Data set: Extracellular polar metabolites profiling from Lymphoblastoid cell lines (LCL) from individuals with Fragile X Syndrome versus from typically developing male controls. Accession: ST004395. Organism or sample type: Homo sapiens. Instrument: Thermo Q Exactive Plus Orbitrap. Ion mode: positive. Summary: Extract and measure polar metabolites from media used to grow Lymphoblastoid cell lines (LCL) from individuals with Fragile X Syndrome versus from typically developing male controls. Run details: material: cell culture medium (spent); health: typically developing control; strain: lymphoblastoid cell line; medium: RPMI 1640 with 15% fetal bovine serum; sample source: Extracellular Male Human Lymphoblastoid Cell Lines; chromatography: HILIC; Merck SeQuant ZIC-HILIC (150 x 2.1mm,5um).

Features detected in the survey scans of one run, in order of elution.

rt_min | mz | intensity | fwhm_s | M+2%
15.63 | 184.133 | 3.4e4 | 77 | -
15.63 | 145.141 | 2.4e4 | 16 | -
15.63 | 109.065 | 2.2e4 | 10 | -
15.65 | 227.200 | 3.6e4 | 23 | -
15.65 | 198.123 | 2.5e4 | 22 | -
15.65 | 171.157 | 2.1e4 | 18 | -
15.65 | 228.123 | 2.0e4 | 12 | -
15.68 | 280.162 | 3.0e4 | 42 | -
15.68 | 212.913 | 2.7e4 | 13 | -
15.68 | 223.169 | 2.7e4 | 12 | -
15.70 | 130.154 | 6.2e4 | 26 | -
15.70 | 168.065 | 2.9e4 | 56 | -
15.70 | 73.029 | 2.7e4 | 13 | -
15.72 | 180.067 | 2.4e4 | 13 | -
15.72 | 133.076 | 2.1e4 | 16 | -
15.75 | 98.080 | 2.8e4 | 10 | -
15.75 | 192.102 | 2.6e4 | 25 | -
15.77 | 111.067 | 2.3e4 | 22 | -
15.80 | 198.112 | 3.0e4 | 16 | -
15.80 | 242.879 | 2.8e4 | 13 | -
15.80 | 198.185 | 2.5e4 | 18 | -
15.80 | 93.070 | 2.0e4 | 9 | -
15.82 | 172.112 | 2.7e4 | 16 | -
15.82 | 178.107 | 2.5e4 | 28 | -
15.82 | 105.070 | 2.4e4 | 22 | -
15.82 | 153.077 | 2.1e4 | 23 | -
15.85 | 200.128 | 3.5e4 | 42 | -
15.85 | 149.096 | 2.8e4 | 7 | -
15.85 | 74.117 | 2.7e4 | 32 | -
15.85 | 115.954 | 2.3e4 | 16 | -
15.85 | 255.195 | 2.1e4 | 9 | -
15.87 | 130.154 | 7.2e4 | 53 | -
15.87 | 183.101 | 3.4e4 | 53 | -
15.87 | 241.216 | 2.8e4 | 19 | -
15.89 | 212.913 | 3.2e4 | 28 | -
15.89 | 113.090 | 3.2e4 | 38 | -
15.89 | 268.176 | 2.4e4 | 31 | -
15.92 | 196.064 | 2.7e4 | 41 | -
15.92 | 147.068 | 2.4e4 | 13 | -
15.92 | 120.056 | 2.2e4 | 7 | -
15.94 | 124.041 | 1.1e5 | 26 | -
15.94 | 104.082 | 7.2e4 | 34 | -
15.94 | 142.097 | 3.8e4 | 18 | -
15.94 | 156.918 | 3.0e4 | 20 | -
15.94 | 214.981 | 2.9e4 | 12 | -
15.94 | 242.907 | 2.9e4 | 23 | -
15.94 | 111.020 | 2.7e4 | 12 | -
15.94 | 126.103 | 2.2e4 | 18 | -
15.97 | 95.049 | 2.8e4 | 13 | -
15.97 | 132.089 | 2.2e4 | 16 | -
15.99 | 175.131 | 2.8e4 | 41 | -
15.99 | 188.941 | 2.5e4 | 19 | -
16.02 | 89.073 | 3.4e4 | 29 | -
16.04 | 206.066 | 2.8e4 | 15 | -
16.04 | 127.075 | 2.3e4 | 26 | -
16.04 | 123.117 | 2.1e4 | 9 | -
16.04 | 213.094 | 1.9e4 | 12 | -
16.06 | 188.107 | 3.1e4 | 26 | -
16.06 | 203.052 | 2.6e4 | 19 | -
16.06 | 137.107 | 2.5e4 | 28 | -
16.06 | 199.133 | 2.3e4 | 26 | -
16.06 | 360.180 | 2.2e4 | 18 | -
16.09 | 167.154 | 3.0e4 | 9 | -
16.14 | 313.175 | 3.8e4 | 19 | -
16.14 | 214.099 | 3.3e4 | 73 | -
16.14 | 160.133 | 2.7e4 | 10 | -
16.14 | 74.077 | 2.3e4 | 15 | -
16.16 | 172.146 | 3.2e4 | 22 | -
16.16 | 121.101 | 2.9e4 | 20 | -
16.16 | 107.086 | 2.9e4 | 45 | -
16.16 | 164.070 | 2.3e4 | 19 | -
16.16 | 114.104 | 2.3e4 | 15 | -
16.19 | 83.061 | 4.4e5 | 16 | -
16.19 | 131.165 | 3.6e4 | 51 | -
16.19 | 373.321 | 3.4e4 | 22 | -
16.19 | 219.983 | 2.6e4 | 31 | -
16.19 | 230.138 | 1.9e4 | 6 | -
16.21 | 761.218 | 4.2e4 | 18 | -
16.21 | 187.108 | 2.1e4 | 13 | -
16.24 | 170.092 | 2.7e4 | 15 | -
16.24 | 202.143 | 2.4e4 | 16 | -
16.24 | 116.082 | 2.3e4 | 13 | -
16.26 | 242.879 | 2.4e4 | 9 | -
16.31 | 172.112 | 3.0e4 | 12 | -
16.31 | 284.961 | 2.8e4 | 10 | -
16.36 | 241.216 | 3.4e4 | 10 | -
16.36 | 291.252 | 3.0e4 | 9 | -
16.36 | 192.102 | 2.4e4 | 15 | -
